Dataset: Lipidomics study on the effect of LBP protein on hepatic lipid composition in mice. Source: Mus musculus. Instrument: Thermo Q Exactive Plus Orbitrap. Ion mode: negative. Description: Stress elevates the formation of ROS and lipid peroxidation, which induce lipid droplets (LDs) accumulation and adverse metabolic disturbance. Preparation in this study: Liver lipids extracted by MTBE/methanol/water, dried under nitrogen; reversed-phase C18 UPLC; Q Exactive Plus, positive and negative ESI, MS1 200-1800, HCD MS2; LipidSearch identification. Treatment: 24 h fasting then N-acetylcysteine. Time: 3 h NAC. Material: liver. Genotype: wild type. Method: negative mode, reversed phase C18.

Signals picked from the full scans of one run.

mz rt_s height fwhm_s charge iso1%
310.9308 819 1.6e5 10 - -
1185.7364 819 1.5e5 117 - -
361.1634 819 1.4e5 17 - -
435.8936 819 1.2e5 12 - -
396.8910 819 1.2e5 7 - -
788.5230 819 1.0e5 14 1 40
788.6415 819 9.8e4 5 - -
914.7834 819 9.7e4 7 - -
503.8811 819 9.7e4 10 - -
812.5376 819 8.5e4 54 - -
780.6707 819 8.4e4 10 - -
328.9034 819 8.0e4 11 - -
276.0521 819 7.0e4 22 - -
332.9219 819 6.2e4 15 - -
362.9408 819 6.1e4 21 - -
405.3009 819 6.0e4 18 - -
808.6139 820 4.9e5 10 1 62
720.6331 820 1.4e5 4 - -
1036.7700 820 1.2e5 8 - -
446.9059 820 1.0e5 18 - -
942.8143 820 9.7e4 5 - -
1028.7704 821 4.8e5 8 1 78
683.6299 821 2.2e5 7 - -
778.5609 821 1.1e5 17 - -
736.6081 823 6.5e5 8 1 45
782.5974 823 5.9e5 7 1 60
870.7041 823 5.2e5 7 1 67
622.6149 823 3.2e5 5 1 33
738.6614 823 2.8e5 10 1 47
924.7113 823 1.3e5 7 1 59
728.6341 823 1.3e5 11 - -
768.5452 823 1.2e5 21 - -
704.5405 823 8.9e4 5 - -
702.5420 823 7.4e4 7 - -
858.7078 824 6.1e5 6 - -
811.6231 824 2.8e5 7 1 59
831.5953 824 2.6e5 29 - -
851.5642 824 2.1e5 30 - -
721.6561 824 2.0e5 6 - -
879.5952 824 1.6e5 36 - -
